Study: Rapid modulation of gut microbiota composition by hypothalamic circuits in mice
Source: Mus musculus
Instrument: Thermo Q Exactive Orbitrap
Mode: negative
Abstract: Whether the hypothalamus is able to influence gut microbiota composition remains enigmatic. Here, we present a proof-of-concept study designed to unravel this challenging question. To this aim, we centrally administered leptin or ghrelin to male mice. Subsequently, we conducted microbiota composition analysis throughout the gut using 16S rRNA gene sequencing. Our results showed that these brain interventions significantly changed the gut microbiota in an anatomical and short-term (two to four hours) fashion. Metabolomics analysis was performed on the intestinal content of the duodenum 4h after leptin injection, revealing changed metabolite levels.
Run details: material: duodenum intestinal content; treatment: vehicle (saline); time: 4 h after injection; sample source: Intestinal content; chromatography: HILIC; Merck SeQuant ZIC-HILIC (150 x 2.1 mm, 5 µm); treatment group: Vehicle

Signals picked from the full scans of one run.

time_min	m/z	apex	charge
14.28	138.0321	3.3e4	-
14.28	323.0286	2.7e4	-
14.28	162.9412	2.6e4	-
14.28	146.9638	2.6e4	-
14.28	164.0479	2.3e4	-
14.28	151.0412	2.3e4	-
14.33	162.8402	4.8e5	-
14.33	160.8431	4.2e5	-
14.33	187.8617	3.3e5	-
14.33	189.8588	2.4e5	-
14.33	235.9539	1.6e5	-
14.33	232.9317	1.6e5	-
14.33	357.2508	1.6e5	-
14.33	164.8371	1.3e5	-
14.33	164.9581	1.3e5	-
14.33	119.9482	1.3e5	-
14.33	289.1153	1.1e5	-
14.33	102.9578	1.0e5	-
14.33	382.5459	9.2e4	-
14.33	214.8805	8.3e4	-
14.33	174.0029	7.5e4	-
14.33	172.9588	7.4e4	-
14.33	368.1942	7.3e4	-
14.33	340.1416	7.3e4	-
14.33	192.0345	6.3e4	-
14.33	159.9730	6.0e4	-
14.33	164.9485	5.9e4	-
14.33	181.9385	5.7e4	-
14.33	132.0679	5.2e4	-
14.33	117.0571	5.2e4	-
14.33	180.9007	5.1e4	-
14.33	142.9829	4.8e4	-
14.33	171.0673	4.4e4	-
14.33	224.0416	4.0e4	-
14.33	191.8562	3.9e4	-
14.33	62.9854	3.7e4	-
14.39	248.0888	3.7e5	-
14.39	267.1460	3.3e5	-
14.39	129.9770	2.6e5	-
14.39	91.0157	1.3e5	-
14.39	254.0153	1.2e5	-
14.39	275.0993	9.0e4	-
14.39	182.9809	8.4e4	-
14.39	121.9453	6.5e4	-
14.39	208.9351	5.9e4	-
14.39	235.9264	5.2e4	-
14.39	197.9638	5.1e4	-
14.39	267.9525	3.9e4	-
14.39	84.0097	3.7e4	-
14.44	401.1791	9.7e4	-
14.44	82.9466	3.1e4	-
14.44	175.0732	2.9e4	-
14.49	169.0630	3.5e4	-
14.49	213.1248	3.5e4	-
14.54	130.0886	8.3e5	-
14.54	90.9815	4.0e5	-
14.54	296.0517	2.3e5	-
14.54	116.0729	2.2e5	-
14.54	88.0412	2.0e5	-
14.54	151.0623	1.1e5	-
14.54	255.0098	1.0e5	-
14.54	324.1679	8.5e4	-
14.54	133.0104	6.5e4	-
14.54	137.1058	5.2e4	-
14.54	137.0419	4.9e4	-
14.54	208.0548	4.7e4	-
14.54	376.2787	3.9e4	-
14.54	108.0136	3.6e4	-
14.54	173.0576	3.6e4	-
14.54	162.0783	3.3e4	-
14.54	280.2362	2.8e4	-
14.54	162.0571	2.8e4	-
14.60	218.0360	3.0e5	-
14.60	594.1965	3.0e5	-
14.60	274.0694	2.7e5	-
14.60	122.9866	2.3e5	-
14.60	220.0330	1.2e5	-
14.60	229.0618	1.0e5	-
14.60	78.9584	1.0e5	-
14.60	479.1179	9.3e4	-
14.60	248.0777	8.5e4	-
14.60	280.0352	7.8e4	-
14.60	272.0902	7.5e4	-
14.60	428.1208	6.9e4	-
14.65	245.0544	2.8e5	-
14.65	228.0743	9.2e4	-
14.65	133.0206	5.6e4	-
14.65	662.1841	5.4e4	-
14.65	401.1019	5.1e4	-
14.65	447.2748	4.7e4	-
14.70	317.0102	1.0e5	-
14.70	275.1246	7.6e4	-
14.70	72.9933	5.3e4	-
14.70	402.2945	4.4e4	-
14.70	415.2702	4.1e4	-
14.70	611.1891	2.4e4	-
14.76	94.9726	4.4e4	-
14.76	135.0519	3.7e4	-
14.81	267.1459	5.4e5	-
14.81	426.2725	1.2e5	-
14.81	381.1893	1.1e5	-
14.81	229.0054	7.8e4	-
14.81	103.0048	5.9e4	-
14.81	283.2641	2.5e4	-
14.86	253.1307	5.1e5	-
14.86	139.0049	3.9e4	-
14.92	146.9672	6.7e5	-
14.92	155.0474	2.4e5	-
14.92	354.1786	2.1e5	-
14.92	320.1733	6.3e4	-
14.92	159.0674	4.9e4	-
14.92	342.0449	4.5e4	-
14.92	120.0137	4.1e4	-
14.92	143.0724	3.3e4	-
14.92	73.9707	2.1e4	-
14.97	182.9974	1.1e5	-
14.97	160.0448	5.1e4	-
14.97	249.9423	4.7e4	-
14.97	115.0162	4.6e4	-
14.97	118.0240	4.4e4	-
14.97	69.0095	4.0e4	-
14.97	99.0095	3.6e4	-
14.97	181.0726	3.5e4	-
15.02	132.8691	3.9e5	-
15.02	187.9426	1.4e5	-
15.02	136.8643	1.2e5	-
15.02	348.0139	5.4e4	-
15.02	88.0045	5.2e4	-
15.02	164.0294	4.3e4	-
15.02	267.9526	3.5e4	-
15.02	183.0052	3.2e4	-
15.08	216.9099	4.8e5	-
15.08	164.9485	3.9e5	-
15.08	98.9569	3.0e5	-
15.08	112.9386	2.9e5	-
15.08	280.0261	2.8e5	-
15.08	144.0314	2.0e5	-
15.08	232.9319	1.5e5	-
15.08	377.9935	1.3e5	-
15.08	210.9411	1.2e5	-
15.08	262.9021	8.3e4	-
15.08	229.9376	6.4e4	-
15.08	196.8857	4.9e4	-
15.08	220.9628	4.8e4	-
15.08	159.9663	4.6e4	-
15.08	227.1406	4.5e4	-
15.08	186.9303	4.1e4	-
15.08	217.1199	3.5e4	-
15.13	292.1666	1.6e5	-
15.13	164.9361	1.0e5	-
15.13	124.9853	1.0e5	-
15.13	154.9200	6.0e4	-
15.13	88.9886	6.0e4	-
15.13	257.8194	2.8e4	-
15.19	175.0258	2.3e5	-
15.19	181.9386	1.8e5	-
15.19	248.9220	1.6e5	-
15.19	232.9228	8.7e4	-
15.19	113.0500	7.7e4	-
15.19	135.9722	5.4e4	-
15.19	221.9031	5.4e4	-
15.19	144.0466	4.9e4	-
15.19	255.8223	3.6e4	-
15.19	243.0624	2.7e4	-
15.24	158.0582	5.8e5	-
15.24	68.9958	3.6e5	-
15.24	159.9803	2.6e5	-
15.24	286.1884	1.8e5	-
15.24	130.9849	1.7e5	-
15.24	160.8979	2.8e4	-
15.29	91.0278	4.0e5	-
15.29	90.9805	3.5e5	-
15.29	159.8798	8.7e4	-
15.29	445.0531	4.7e4	-
15.29	238.0205	3.8e4	-
15.29	402.2947	3.7e4	-
15.35	226.9666	2.2e5	-
15.35	182.9830	1.2e5	-
15.35	130.9586	9.6e4	-
15.35	216.8774	6.7e4	-
15.35	235.9265	5.4e4	-
15.35	172.9951	4.5e4	-
15.35	118.9053	4.0e4	-
15.35	156.0064	2.6e4	-
15.40	329.2197	6.7e4	-
15.40	170.8718	6.1e4	-
15.40	294.9535	5.7e4	-
15.40	272.9587	4.9e4	-
15.40	121.0056	4.1e4	-
15.40	188.9338	3.4e4	-
15.40	184.0736	3.0e4	-
15.40	182.9231	3.0e4	-
15.45	182.9969	1.5e5	-
15.45	175.9698	1.4e5	-
15.45	172.8689	4.0e4	-
15.45	200.0936	3.7e4	-
15.51	258.1821	4.9e5	1
15.51	359.2300	1.1e5	-
15.51	354.1784	1.0e5	-
15.51	66.0098	9.2e4	-
15.51	203.0056	7.3e4	-
15.51	258.9157	6.3e4	-
15.51	226.9968	6.1e4	-
15.51	208.9617	6.1e4	-
15.51	173.0577	5.1e4	-
15.51	310.1520	3.8e4	-
15.51	150.9481	3.7e4	-
15.56	315.2040	2.4e5	-
15.56	241.8993	3.5e4	-
15.56	185.0133	2.9e4	-
15.62	82.9466	4.8e4	-
15.62	467.3011	4.4e4	-
15.62	162.9835	3.6e4	-
15.67	68.9958	4.0e5	-
15.67	228.9992	2.0e5	-
15.67	209.9495	6.2e4	-
15.67	82.9546	3.9e4	-
15.72	164.8372	4.0e5	-
15.72	214.8806	2.5e5	-
15.72	134.8664	1.9e5	-
15.72	157.0129	1.2e5	-
15.72	148.9508	9.5e4	-
15.72	116.9299	6.9e4	-
15.72	161.8769	6.8e4	-
15.72	270.9922	5.1e4	-
15.72	178.9782	4.8e4	-
15.78	189.8589	5.9e5	-
15.78	381.1897	1.6e5	-
15.78	316.1264	1.4e5	-
15.78	254.0154	1.0e5	-
15.78	191.8561	9.7e4	-
15.78	158.8478	7.2e4	-
15.78	192.9596	5.8e4	-
15.78	243.9563	5.6e4	-
15.78	148.9712	5.4e4	-
15.78	165.9410	2.1e4	-
15.83	130.0886	7.6e5	-
15.83	253.1307	6.0e5	1
15.83	88.0412	1.8e5	-
15.83	116.0729	1.6e5	-
15.83	208.9352	8.3e4	-
15.83	224.0417	6.2e4	-
15.83	185.8666	6.2e4	-
15.83	185.0940	5.3e4	-
15.83	144.9930	5.2e4	-
15.83	90.9780	4.5e4	-
15.83	248.9602	4.5e4	-
15.83	84.0097	4.4e4	-
15.83	116.9085	3.9e4	-
15.83	280.2363	3.9e4	-
15.83	144.9246	3.7e4	-
15.83	205.0358	3.5e4	-
15.83	141.8691	3.0e4	-
15.83	450.2866	2.9e4	-
15.88	345.2146	5.4e5	-
15.88	91.0268	3.2e5	-
15.88	408.2105	8.4e4	-
15.88	187.0984	6.3e4	-
15.88	180.9007	6.3e4	-
15.88	236.0052	5.3e4	-
15.88	192.0675	3.6e4	-
15.88	147.9641	3.4e4	-
15.88	666.1620	2.7e4	-
15.94	129.9770	3.0e5	-
15.94	90.9819	2.5e5	-
15.94	119.9483	1.8e5	-
15.94	180.9740	8.9e4	-
15.94	207.9191	6.0e4	-
15.94	96.0100	5.9e4	-
15.94	194.9249	4.7e4	-
15.94	415.2702	3.5e4	-
15.99	258.1820	4.4e5	-
15.99	235.9539	2.6e5	-
15.99	229.0061	9.8e4	-
15.99	130.0634	8.1e4	-
15.99	121.9453	7.6e4	-
15.99	164.9581	6.6e4	-
15.99	152.9971	4.4e4	-
15.99	153.0316	4.1e4	-
16.04	257.0714	4.6e5	-
16.04	68.9958	3.5e5	-
16.04	83.0256	1.4e5	-
16.04	246.9878	5.8e4	-
16.04	159.9732	4.7e4	-
16.04	118.9053	4.1e4	-
16.04	188.9339	3.7e4	-
16.04	181.9481	3.5e4	-
16.10	137.0368	1.3e5	-
16.10	192.0368	9.0e4	-
16.10	108.0435	4.1e4	-
16.10	139.0048	3.5e4	-
16.10	196.0553	2.8e4	-
16.15	309.1315	9.6e5	-
16.15	226.0696	7.4e5	-
16.15	318.1430	6.6e5	-
16.15	222.0500	4.1e5	-
16.15	239.0401	3.8e5	-
16.15	331.1137	3.1e5	-
16.15	190.0397	2.5e5	-
16.15	155.0604	2.3e5	-
16.15	340.1250	2.1e5	-
16.15	162.0712	2.0e5	-
16.15	154.9998	1.4e5	-
16.15	231.0609	1.3e5	-
16.15	212.0215	1.2e5	-
16.15	248.0511	1.1e5	-
16.15	162.0776	7.3e4	-
16.15	294.9903	6.6e4	-
16.15	268.0422	5.1e4	-
16.15	136.0528	5.0e4	-
16.15	252.0391	4.9e4	-
16.15	274.0112	4.3e4	-
16.15	185.0575	4.1e4	-
16.15	61.9899	4.1e4	-
16.15	165.0777	2.7e4	-
16.20	91.0277	3.6e5	-
16.20	91.0119	1.8e5	-
16.20	253.9869	9.6e4	-
16.20	199.0509	9.2e4	-
16.20	94.9726	5.2e4	-
16.20	118.0241	4.8e4	-
16.20	780.3019	3.9e4	-
16.20	159.0675	3.6e4	-
16.20	183.0553	2.7e4	-
16.31	437.2913	3.7e4	-
16.36	160.8431	3.1e5	-
16.36	162.8401	3.1e5	-
16.36	119.9482	1.8e5	-
16.36	169.0630	4.5e4	-
16.36	281.2487	2.8e4	-
16.36	159.0616	2.8e4	-
16.42	91.0277	3.7e5	-
16.42	90.9939	1.5e5	-
16.42	91.0216	6.5e4	-
16.42	163.0412	3.1e4	-
16.47	533.1047	5.2e5	1
16.47	236.1002	3.0e5	-
16.47	276.1388	6.6e4	-
16.47	183.0004	6.0e4	-
16.47	135.0464	5.0e4	-
16.47	555.0880	4.1e4	-
16.52	219.1103	6.5e5	1
16.52	183.1135	4.3e5	-
16.52	131.0838	4.3e5	-
16.52	241.0921	4.3e5	-
16.52	174.1028	9.8e4	-
16.52	209.0816	9.4e4	-
16.52	229.1185	3.6e4	-
16.58	68.9958	3.5e5	-
16.58	258.0818	1.4e5	-
16.58	182.9825	1.1e5	-
16.58	309.0793	7.3e4	-
16.58	262.9897	6.3e4	-
16.58	142.9763	4.4e4	-
16.63	182.9808	1.1e5	-
16.63	168.0789	9.7e4	-
16.63	94.9726	5.9e4	-
16.63	299.0960	4.1e4	-
16.63	208.0549	3.8e4	-
16.63	145.0883	3.3e4	-
16.63	255.2328	2.9e4	-
16.68	255.1099	5.6e5	-
16.68	244.1667	1.7e5	-
16.68	229.0043	9.8e4	-
16.68	272.1726	9.4e4	-
16.74	187.8618	6.7e5	-
16.74	162.8402	6.1e5	-
16.74	160.8431	5.9e5	-
16.74	189.8589	4.3e5	-
16.74	164.8372	2.4e5	-
16.74	214.8806	2.2e5	-
16.74	248.9220	1.7e5	-
16.74	90.9869	7.1e4	-
16.74	315.2042	5.0e4	-
16.74	140.0132	4.6e4	-
16.74	514.2831	2.9e4	-
16.74	164.0293	2.9e4	-
16.74	666.1638	2.7e4	-
16.74	447.2756	2.3e4	-
16.79	225.0999	5.3e5	1
16.79	116.0731	4.5e5	-
16.79	91.0269	3.0e5	-
16.79	288.0948	2.0e5	-
16.79	88.0413	1.5e5	-
16.79	90.9944	1.2e5	-
16.79	182.9978	1.2e5	-
16.79	83.0256	1.0e5	-
16.79	114.9911	4.9e4	-
16.79	194.9250	4.0e4	-
16.79	118.0061	2.9e4	-
16.79	264.9342	2.6e4	-
16.79	162.0784	2.6e4	-
16.84	91.0286	2.9e5	-
16.84	148.0450	2.1e5	-
16.84	345.2143	1.6e5	-
16.84	283.1047	8.8e4	-
16.84	568.3101	5.9e4	-
16.84	62.9853	5.4e4	-
16.84	140.0366	5.1e4	-
16.90	235.9540	5.0e5	-
